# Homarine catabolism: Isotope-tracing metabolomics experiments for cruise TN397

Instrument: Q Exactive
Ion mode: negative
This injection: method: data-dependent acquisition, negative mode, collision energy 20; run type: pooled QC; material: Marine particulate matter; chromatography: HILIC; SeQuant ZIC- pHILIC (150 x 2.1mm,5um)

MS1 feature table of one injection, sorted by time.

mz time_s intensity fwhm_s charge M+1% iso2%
186.0779 1034 1.7e5 14 - - -
177.0776 1034 1.7e5 9 - - -
119.0240 1034 1.7e5 15 - - -
137.0347 1034 1.6e5 22 - - -
114.0186 1034 1.5e5 37 - - -
189.0777 1034 1.4e5 14 - - -
146.0351 1034 1.3e5 19 - - -
187.0620 1034 1.3e5 14 - - -
120.0192 1034 1.1e5 10 - - -
173.0825 1034 1.1e5 9 - - -
61.0006 1034 2.9e5 5 - - -
138.0663 1034 2.1e5 25 - - -
94.0287 1034 1.6e5 34 - - -
96.0080 1034 1.2e5 29 - - -
66.0085 1035 4.3e5 9 - - -
97.0396 1035 3.7e5 49 - - -
111.0553 1035 3.3e5 33 - - -
74.0235 1035 2.9e5 111 - - -
96.0556 1035 1.9e5 39 - - -
144.0558 1035 1.6e5 24 - - -
100.0393 1035 1.3e5 162 - - -
82.0399 1035 6.3e5 18 1 5 -
148.0508 1035 5.9e5 28 - - -
120.0557 1035 5.5e5 23 - - -
86.0236 1035 5.3e5 39 - - -
110.0349 1035 4.1e5 22 - - -
107.0433 1035 4.0e5 30 - - -
121.0397 1035 2.6e5 30 - - -
67.0289 1035 1.7e5 26 - - -
161.0461 1035 1.4e5 10 - - -
130.0401 1036 4.5e5 29 - - -
89.0133 1036 2.1e5 38 - - -
80.9157 1036 1.3e5 137 - - -
110.0430 1036 1.2e5 14 - - -
134.0714 1036 1.1e5 6 - - -
136.0507 1036 6.8e5 14 - - -
82.0286 1036 6.7e5 8 - - -
122.0349 1036 5.4e5 5 - - -
98.9657 1036 5.3e5 9 - - -
134.0350 1036 4.7e5 21 - - -
116.9274 1036 3.5e5 1 - - -
93.0334 1036 2.2e5 55 - - -
160.0508 1036 1.4e5 15 - - -
140.0456 1036 1.2e5 11 - - -
80.9640 1037 4.8e5 10 - - -
73.0157 1037 3.2e5 13 - - -
61.1152 1037 1.8e5 3 - - -
172.0621 1037 1.3e5 16 - - -
99.0188 1037 3.3e5 42 - - -
125.0346 1037 2.3e5 27 - - -
69.0082 1037 2.2e5 15 - - -
111.0189 1037 2.1e5 27 - - -
76.9902 1037 3.0e5 7 - - -
115.0754 1037 2.4e5 89 1 9 -
61.0011 1038 2.2e5 3 - - -
61.0172 1038 3.4e5 2 - - -
82.0399 1039 6.3e5 11 - - -
82.0286 1039 6.2e5 3 - - -
81.0446 1039 6.2e5 7 - - -
95.0239 1039 5.3e5 9 - - -
90.0086 1039 4.2e5 5 1 5 12
121.0509 1039 3.7e5 7 - - -
87.0076 1039 1.6e5 122 - - -
84.0192 1039 1.5e5 9 - - -
108.0556 1039 1.2e5 29 - - -
122.0349 1040 5.8e5 6 - - -
93.0083 1040 4.3e5 27 - - -
133.0509 1040 4.0e5 14 - - -
98.0236 1040 3.2e5 27 - - -
98.9657 1040 5.0e5 5 - - -
112.9982 1040 1.2e5 125 - - -
80.9640 1040 4.9e5 5 - - -
61.0166 1041 4.3e5 2 - - -
82.0286 1041 5.7e5 2 - - -
75.0075 1042 2.3e5 168 - - -
61.1151 1042 1.5e5 2 - - -
91.0209 1042 1.8e5 186 - - -
61.0172 1043 5.6e5 2 - - -
116.9275 1043 5.7e5 14 - - -
98.0236 1044 2.8e5 45 - - -
110.0354 1044 2.5e5 2 - - -
61.0172 1045 2.3e5 2 - - -
80.9640 1045 4.9e5 7 - - -
96.9589 1045 4.7e5 3 - - -
92.0494 1045 1.2e5 398 - - -
122.0349 1045 4.9e5 2 - - -
123.0553 1045 4.5e5 18 - - -
118.0400 1045 3.9e5 10 - - -
90.0086 1045 3.5e5 1 - - -
76.9902 1045 2.9e5 8 - - -
86.0236 1046 5.1e5 7 - - -
146.0714 1046 1.4e5 9 - - -
61.0166 1046 2.8e5 3 - - -
76.9868 1047 5.0e5 3 - - -
81.0446 1048 6.5e5 23 - - -
120.0556 1048 6.1e5 6 - - -
122.0349 1048 5.6e5 14 - - -
95.0239 1048 5.4e5 11 1 5 -
90.0086 1048 4.3e5 3 - - -
121.0509 1048 4.2e5 5 - - -
107.0240 1048 4.0e5 12 1 6 -
113.0345 1048 1.6e5 53 - - -
190.0728 1048 1.1e5 3 - - -
138.0299 1048 1.1e5 4 - - -
80.9640 1050 4.7e5 4 - - -
98.9657 1050 4.5e5 12 - - -
82.0399 1050 4.7e5 2 - - -
105.0447 1050 5.3e5 5 - - -
86.0236 1051 4.3e5 2 - - -
86.0236 1053 4.9e5 9 - - -
136.0506 1053 4.7e5 4 - - -
82.0399 1054 5.7e5 46 - - -
76.9902 1054 3.0e5 7 - - -
80.9640 1055 4.6e5 1 - - -
61.0173 1055 4.3e5 1 - - -
96.9589 1055 6.6e5 15 - - -
116.9275 1055 2.4e5 29 - - -
61.0166 1056 4.9e5 3 - - -
105.0447 1056 4.6e5 5 - - -
120.0557 1056 4.4e5 13 - - -
99.0189 1056 2.6e5 41 - - -
119.0240 1056 1.2e5 3 - - -
61.0174 1056 3.3e5 2 - - -
80.9640 1056 4.6e5 5 - - -
87.0440 1057 2.2e5 41 - - -
95.0239 1057 3.9e5 10 - - -
66.0085 1057 3.5e5 4 - - -
76.9868 1057 4.8e5 1 - - -
98.9657 1057 4.5e5 3 - - -
132.9833 1058 3.9e5 53 - - -
105.0447 1061 4.1e5 3 - - -
76.9868 1061 3.8e5 2 - - -
86.0235 1062 4.2e5 1 - - -
119.0240 1062 1.2e5 4 - - -
80.9640 1062 4.1e5 4 - - -
111.0553 1062 3.1e5 10 - - -
61.0165 1063 3.6e5 1 - - -
61.0173 1063 2.7e5 1 - - -
93.0334 1063 1.7e5 22 - - -
105.0447 1064 4.6e5 3 - - -
86.0236 1064 4.3e5 39 - - -
123.0553 1064 3.3e5 18 - - -
107.0240 1064 3.2e5 3 - - -
122.0349 1066 2.0e5 1 - - -
61.0166 1066 4.6e5 1 - - -
61.0172 1067 4.0e5 2 - - -
76.9901 1067 3.0e5 11 - - -
61.1152 1067 1.1e5 3 - - -
80.9640 1068 4.3e5 14 - - -
61.0167 1068 4.7e5 2 - - -
133.0509 1069 3.1e5 5 - - -
82.0286 1070 5.7e5 1 - - -
81.0446 1070 5.2e5 1 - - -
122.0349 1070 4.4e5 4 - - -
76.9868 1070 4.0e5 2 - - -
74.0235 1070 2.6e5 68 - - -
65.9973 1070 2.0e5 4 - - -
114.0186 1070 1.4e5 23 - - -
61.0010 1070 1.7e5 9 - - -
105.0447 1071 4.8e5 4 - - -
81.0446 1071 4.7e5 2 - - -
137.0347 1071 1.6e5 14 - - -
61.0172 1071 2.8e5 2 - - -
119.0240 1072 1.3e5 10 - - -
93.0334 1072 1.6e5 4 - - -
76.9902 1073 2.9e5 4 - - -
61.0165 1073 3.7e5 2 - - -
61.0173 1074 6.0e5 1 - - -
136.0507 1074 4.4e5 5 - - -
122.0349 1074 4.3e5 5 - - -
95.0239 1074 3.8e5 3 - - -
111.0553 1074 2.5e5 7 1 8 -
61.0164 1075 4.6e5 2 - - -
76.0028 1076 1.2e5 14 - - -
82.0287 1076 5.3e5 7 - - -
105.0447 1076 4.2e5 2 - - -
76.9902 1077 3.0e5 8 - - -
81.0446 1078 5.5e5 9 - - -
82.0287 1078 5.2e5 1 - - -
136.0507 1078 5.1e5 4 - - -
76.9868 1078 4.7e5 2 - - -
105.0447 1078 4.6e5 4 - - -
122.0349 1078 4.4e5 3 - - -
120.0557 1078 4.3e5 2 1 7 4
134.0350 1078 4.2e5 9 1 7 -
95.0239 1078 3.9e5 5 - - -
131.0354 1078 3.7e5 9 - - -
163.0618 1078 3.7e5 3 1 8 -
121.0509 1078 3.4e5 9 1 4 -
107.0240 1078 3.3e5 9 - - -
93.0083 1078 3.3e5 12 - - -
107.0433 1078 3.2e5 9 - - -
66.0085 1078 3.1e5 9 - - -
111.0553 1078 2.6e5 3 - - -
108.0192 1078 2.4e5 8 - - -
159.0668 1078 2.2e5 9 - - -
186.0779 1078 1.2e5 9 - - -
98.9657 1079 4.4e5 12 - - -
82.0286 1079 5.3e5 2 - - -
61.1153 1081 1.7e5 2 - - -
